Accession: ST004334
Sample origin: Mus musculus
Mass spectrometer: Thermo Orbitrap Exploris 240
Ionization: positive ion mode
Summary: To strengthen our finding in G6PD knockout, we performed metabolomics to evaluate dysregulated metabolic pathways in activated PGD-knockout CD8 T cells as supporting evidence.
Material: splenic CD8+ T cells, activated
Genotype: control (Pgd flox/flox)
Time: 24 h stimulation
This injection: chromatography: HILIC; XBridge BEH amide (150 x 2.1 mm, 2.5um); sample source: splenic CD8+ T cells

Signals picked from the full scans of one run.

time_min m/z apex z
4.02 420.332 3.5e4 -
4.04 728.524 2.2e5 1
4.04 344.207 1.5e5 -
4.04 203.085 1.3e5 -
4.04 203.081 1.2e5 -
4.04 190.148 9.1e4 -
4.04 759.529 7.6e4 -
4.04 716.560 7.5e4 -
4.04 761.518 4.3e4 -
4.04 190.399 3.9e4 -
4.04 726.510 3.8e4 -
4.06 718.575 6.2e5 1
4.06 163.133 2.9e5 -
4.06 818.639 1.4e5 1
4.06 702.508 1.2e5 1
4.06 786.552 9.8e4 1
4.06 216.232 8.4e4 -
4.06 826.598 8.1e4 1
4.06 146.060 7.5e4 -
4.06 297.102 7.3e4 -
4.06 824.582 7.0e4 -
4.06 207.159 6.4e4 -
4.06 154.086 5.3e4 -
4.06 190.144 5.2e4 -
4.06 175.123 5.0e4 -
4.06 191.081 4.9e4 -
4.06 183.140 4.8e4 -
4.06 407.220 4.7e4 -
4.08 692.560 2.3e5 1
4.08 201.235 7.9e4 -
4.08 690.545 6.8e4 -
4.08 160.152 4.4e4 -
4.08 822.566 3.8e4 -
4.10 760.549 2.9e5 -
4.10 310.167 5.0e4 -
4.10 842.663 4.6e4 -
4.10 133.105 4.4e4 -
4.10 380.173 4.1e4 -
4.10 144.138 3.7e4 -
4.10 228.195 3.5e4 -
4.11 408.231 1.0e5 -
4.11 734.512 8.3e4 -
4.11 436.342 7.9e4 -
4.11 174.058 4.0e4 -
4.11 310.118 3.9e4 -
4.11 309.150 3.5e4 -
4.13 354.185 4.5e5 1
4.13 382.216 2.6e5 1
4.13 435.444 1.1e5 1
4.13 124.052 6.0e4 -
4.15 200.243 1.5e5 -
4.15 706.571 7.4e4 -
4.15 676.493 6.5e4 -
4.15 734.613 5.6e4 1
4.15 706.486 4.4e4 -
4.17 281.095 4.3e5 1
4.17 876.560 2.6e5 1
4.17 930.607 1.7e5 1
4.17 798.566 1.1e5 1
4.17 932.622 1.1e5 1
4.17 928.592 1.0e5 1
4.17 239.140 7.3e4 -
4.17 792.627 7.2e4 1
4.17 664.529 7.1e4 1
4.17 802.633 6.9e4 -
4.17 900.560 5.9e4 1
4.17 887.565 5.9e4 1
4.17 907.531 4.9e4 1
4.17 786.529 4.8e4 -
4.17 308.185 4.6e4 -
4.17 244.190 4.4e4 -
4.17 774.636 4.3e4 -
4.17 275.094 3.4e4 -
4.19 720.590 3.3e5 1
4.19 839.564 2.4e5 -
4.19 810.530 1.3e5 1
4.19 816.647 1.1e5 1
4.19 800.579 7.2e4 -
4.19 835.531 4.2e4 -
4.19 664.491 4.0e4 -
4.19 885.549 3.6e4 -
4.19 438.379 3.5e4 -
4.19 890.574 3.5e4 -
4.20 327.149 9.1e4 -
4.20 378.194 6.1e4 -
4.20 650.476 5.7e4 -
4.22 812.545 4.0e5 1
4.22 840.576 2.6e5 1
4.22 814.560 2.2e5 1
4.22 808.513 1.7e5 1
4.22 776.581 9.6e4 1
4.22 784.513 7.3e4 1
4.22 748.549 5.4e4 -
4.24 838.560 5.0e5 -
4.24 194.081 3.9e5 1
4.24 750.565 3.1e5 1
4.24 162.058 2.4e5 -
4.24 131.118 9.5e4 -
4.24 788.545 9.4e4 1
4.24 834.528 8.8e4 -
4.24 701.559 6.2e4 1
4.24 134.081 5.9e4 -
4.24 731.606 5.8e4 1
4.24 762.530 5.7e4 1
4.26 230.248 6.1e5 1
4.26 135.102 4.7e5 -
4.26 152.128 3.4e5 -
4.26 130.086 3.2e5 -
4.26 212.149 9.5e4 -
4.26 909.547 8.7e4 1
4.26 528.180 7.0e4 1
4.26 790.560 5.4e4 1
4.26 392.287 4.9e4 -
4.26 361.366 4.1e4 -
4.26 148.042 3.6e4 -
4.28 573.238 1.1e5 1
4.28 219.104 5.2e4 -
4.28 858.526 5.1e4 1
4.28 860.542 3.9e4 -
4.30 524.371 1.3e5 1
4.30 409.200 8.1e4 -
4.30 217.104 7.6e4 -
4.30 430.389 7.5e4 1
4.30 226.122 5.6e4 -
4.30 144.102 4.3e4 -
4.30 624.236 3.8e4 1
4.30 162.066 3.8e4 -
4.32 157.083 4.0e5 1
4.32 133.086 2.8e5 -
4.32 168.123 8.6e4 -
4.32 177.112 8.3e4 -
4.32 353.116 7.5e4 -
4.32 522.355 6.0e4 -
4.32 173.078 4.7e4 -
4.32 266.105 4.6e4 -
4.34 360.202 2.9e5 1
4.34 496.340 2.4e5 1
4.34 297.133 2.4e5 1
4.34 296.135 1.4e5 -
4.34 337.126 1.3e5 -
4.34 122.081 5.6e4 -
4.34 208.154 5.5e4 -
4.34 347.083 5.1e4 -
4.34 201.236 5.1e4 -
4.34 195.129 4.3e4 -
4.34 165.075 4.1e4 -
4.34 227.175 3.8e4 -
4.36 242.284 1.6e5 1
4.36 290.123 7.2e4 -
4.36 337.142 5.4e4 -
4.36 124.087 5.0e4 -
4.36 382.200 4.9e4 -
4.36 809.653 4.5e4 -
4.38 402.357 1.3e5 1
4.38 228.268 3.5e4 -
4.40 195.128 4.3e4 -
4.48 200.243 1.1e5 1
4.48 157.136 5.5e4 -
4.48 311.163 4.2e4 -
4.48 807.637 3.9e4 1
4.48 200.247 3.8e4 -
4.48 289.168 3.5e4 -
4.48 136.062 3.5e4 -
4.51 814.688 4.4e4 1
4.51 227.660 4.2e4 -
4.51 144.138 3.8e4 -
4.53 200.245 5.7e4 -
4.53 180.159 5.4e4 -
4.53 211.199 4.9e4 -
4.53 168.157 4.0e4 -
4.53 160.133 3.9e4 -
4.55 184.181 5.6e5 1
4.55 328.233 2.7e5 1
4.55 811.668 1.8e5 1
4.55 134.117 5.8e4 -
4.55 201.159 5.4e4 -
4.55 127.099 4.4e4 -
4.55 291.166 3.7e4 -
4.59 167.154 4.7e5 -
4.59 388.254 2.9e5 1
4.59 741.098 1.3e5 -
4.59 743.095 1.1e5 -
4.59 813.684 8.6e4 -
4.59 223.191 7.8e4 -
4.59 745.092 6.2e4 -
4.59 771.126 5.3e4 -
4.61 141.138 2.7e5 -
4.61 182.165 2.6e5 1
4.61 739.101 1.1e5 -
4.61 200.232 1.0e5 -
4.61 250.093 9.1e4 -
4.61 143.154 7.1e4 -
4.61 251.223 6.5e4 -
4.61 372.259 6.2e4 1
4.61 769.129 6.1e4 -
4.61 767.132 5.8e4 -
4.61 737.103 5.5e4 -
4.68 432.280 1.4e5 1
4.73 157.131 4.3e4 -
4.73 202.173 4.2e4 -
4.75 202.174 4.9e4 -
4.77 476.306 7.8e4 1
4.79 167.154 4.5e5 -
4.82 200.232 7.5e4 -
4.86 211.107 8.3e4 -
4.86 127.050 6.1e4 -
4.89 202.185 4.0e4 -
4.91 178.159 6.6e5 -
4.94 520.332 5.5e4 1
4.96 267.145 1.8e5 1
4.99 188.128 4.5e5 -
5.01 185.165 6.1e5 -
5.06 178.159 6.4e5 -
5.29 136.112 4.4e5 -
5.34 202.078 5.8e5 -
5.36 171.152 4.5e4 -
5.36 170.085 3.5e4 -
5.43 714.029 3.7e4 -
5.45 202.078 5.9e5 -
5.52 202.078 6.1e5 -
5.59 711.053 6.8e4 -
5.59 715.047 6.4e4 -
5.63 152.071 3.7e5 -
5.68 701.560 1.6e5 1
5.68 713.034 3.7e4 -
5.70 202.078 6.0e5 -
5.70 130.159 3.0e5 -
5.74 251.077 5.8e4 -
5.77 210.196 6.2e5 1
5.77 125.107 7.0e4 -
5.79 202.078 6.0e5 -
5.81 689.560 4.7e4 1
5.83 167.093 4.5e5 -
5.83 130.159 3.4e5 -
5.92 202.078 6.0e5 -
5.98 675.544 6.0e4 1
5.98 208.154 4.6e4 -
6.09 218.175 3.6e4 -
6.22 179.041 5.0e5 -
6.28 130.159 4.8e5 -
6.39 179.041 6.3e5 -
6.41 177.044 6.4e5 -
6.45 202.078 6.1e5 -
6.51 132.102 2.8e5 -
6.51 183.149 2.3e5 1
6.61 136.112 4.8e5 -
6.67 713.034 8.9e4 -
6.73 202.078 6.3e5 -
6.73 186.185 6.1e4 -
6.73 175.086 3.8e4 -
6.75 768.554 5.1e4 1
6.75 808.585 3.7e4 -
6.77 874.074 2.7e5 1
6.77 870.080 9.1e4 -
6.77 711.038 7.6e4 -
6.77 715.031 7.4e4 -
6.77 810.602 7.0e4 1
6.77 782.570 6.8e4 1
6.77 714.565 6.1e4 1
6.77 786.601 5.9e4 1
6.77 712.568 5.8e4 -
6.77 784.587 4.7e4 1
6.77 260.071 4.5e4 -
6.79 873.076 2.9e5 -
6.79 872.077 2.5e5 -
6.79 760.586 1.9e5 1
6.79 871.078 1.7e5 -
6.79 734.571 9.4e4 1
6.79 732.555 6.8e4 1
6.79 758.570 6.5e4 1
6.79 225.034 6.1e4 -
6.79 706.540 5.3e4 -
6.79 869.082 4.1e4 -
6.79 711.570 4.1e4 -
6.81 189.058 5.6e5 -
6.81 123.092 1.0e5 -
6.81 165.021 9.2e4 -
6.81 904.591 7.5e4 1
6.81 218.092 7.2e4 -
6.81 224.095 7.0e4 -
6.81 191.073 6.6e4 -
6.81 170.154 4.6e4 -
6.81 711.111 4.1e4 -
6.81 715.104 3.9e4 -
6.81 873.575 3.9e4 -
6.83 836.544 1.0e5 1
6.83 814.561 8.2e4 1
6.83 838.560 7.9e4 1
6.83 762.528 7.3e4 1
6.83 812.545 6.8e4 1
6.83 840.576 5.5e4 1
6.85 151.096 5.5e5 -
6.85 669.206 4.2e5 1
6.85 194.081 3.2e5 1
6.85 307.111 3.0e5 1
6.85 438.298 2.6e5 -
6.85 550.387 2.0e5 -
6.85 703.576 1.7e5 1
6.85 480.345 1.6e5 1
6.85 572.372 1.5e5 -
6.85 568.340 1.0e5 -
6.85 790.560 9.4e4 1
6.85 202.216 8.4e4 -
6.85 533.326 7.7e4 -
6.85 445.055 7.5e4 -
6.85 686.233 7.3e4 -
6.85 813.686 6.8e4 1
6.85 244.190 6.4e4 -
6.85 226.180 6.2e4 -
6.85 466.329 6.0e4 -
6.85 788.545 5.6e4 1
6.85 363.553 5.1e4 -
6.85 683.185 5.0e4 -
6.85 538.164 4.4e4 -
6.85 464.313 3.9e4 -
6.85 162.066 3.9e4 -
6.85 198.148 3.8e4 -
6.85 296.170 3.6e4 -
6.85 811.669 3.4e4 -
6.87 202.078 6.6e5 -
6.87 285.047 5.9e5 -
6.87 336.053 5.4e5 -
6.87 450.322 5.4e5 1
6.87 553.059 5.3e5 -
6.87 312.362 5.1e5 1
6.87 552.060 4.7e5 -
6.87 510.356 4.7e5 1
6.87 480.309 4.3e5 1
6.87 342.044 4.0e5 -
6.87 135.102 3.9e5 1
6.87 554.057 3.8e5 -
6.87 287.044 3.7e5 -
6.87 494.325 3.6e5 -
6.87 283.050 3.5e5 -
6.87 551.062 3.4e5 -
6.87 468.309 3.3e5 -
6.87 284.331 3.1e5 -
6.87 544.340 3.0e5 1
6.87 482.360 2.9e5 -
6.87 402.358 2.5e5 1
6.87 555.056 2.4e5 -
6.87 339.048 2.4e5 -
6.87 393.240 2.2e5 1
6.87 343.295 2.2e5 -
6.87 141.067 2.2e5 -
6.87 583.324 2.1e5 -
6.87 446.053 2.0e5 1
6.87 437.266 1.9e5 -
6.87 550.063 1.9e5 -
6.87 180.065 1.9e5 -
6.87 502.293 1.8e5 -
6.87 546.356 1.8e5 1
6.87 391.053 1.7e5 -
6.87 393.050 1.6e5 -
6.87 124.040 1.6e5 -
6.87 556.054 1.6e5 1
6.87 232.044 1.5e5 -
6.87 444.056 1.5e5 -
6.87 570.356 1.3e5 -
6.87 143.064 1.3e5 -
6.87 428.277 1.3e5 1
6.87 337.052 1.2e5 -
6.87 510.137 1.2e5 -
6.87 467.348 1.2e5 -
6.87 548.372 1.2e5 -
6.87 230.046 1.1e5 -
6.87 365.550 1.0e5 -
6.87 508.340 1.0e5 -
6.87 476.277 1.0e5 -
6.87 430.389 1.0e5 1
6.87 419.256 9.9e4 -
6.87 202.086 9.7e4 -
6.87 289.041 9.4e4 -
6.87 366.549 9.2e4 -
6.87 341.045 9.1e4 -
6.87 581.309 8.9e4 -
6.87 352.132 8.8e4 -
6.87 419.552 8.7e4 -
6.87 364.552 8.6e4 -
6.87 452.277 8.5e4 -
6.87 538.387 8.4e4 -
6.87 344.041 7.9e4 -
6.87 200.237 7.8e4 -
6.87 418.553 7.6e4 -
6.87 459.250 7.3e4 -
6.87 605.062 6.9e4 1
6.87 183.034 6.9e4 -
6.87 395.047 6.9e4 -
6.87 234.041 6.9e4 -
6.87 417.555 6.2e4 -
6.87 392.052 5.7e4 -
6.87 526.293 5.7e4 -
6.87 389.056 5.5e4 -
6.87 549.065 5.5e4 -
6.87 367.547 5.4e4 -
6.87 420.550 5.4e4 -
6.87 254.222 4.8e4 -
6.87 194.070 4.7e4 -
6.87 435.250 4.7e4 -
6.87 526.314 4.6e4 -
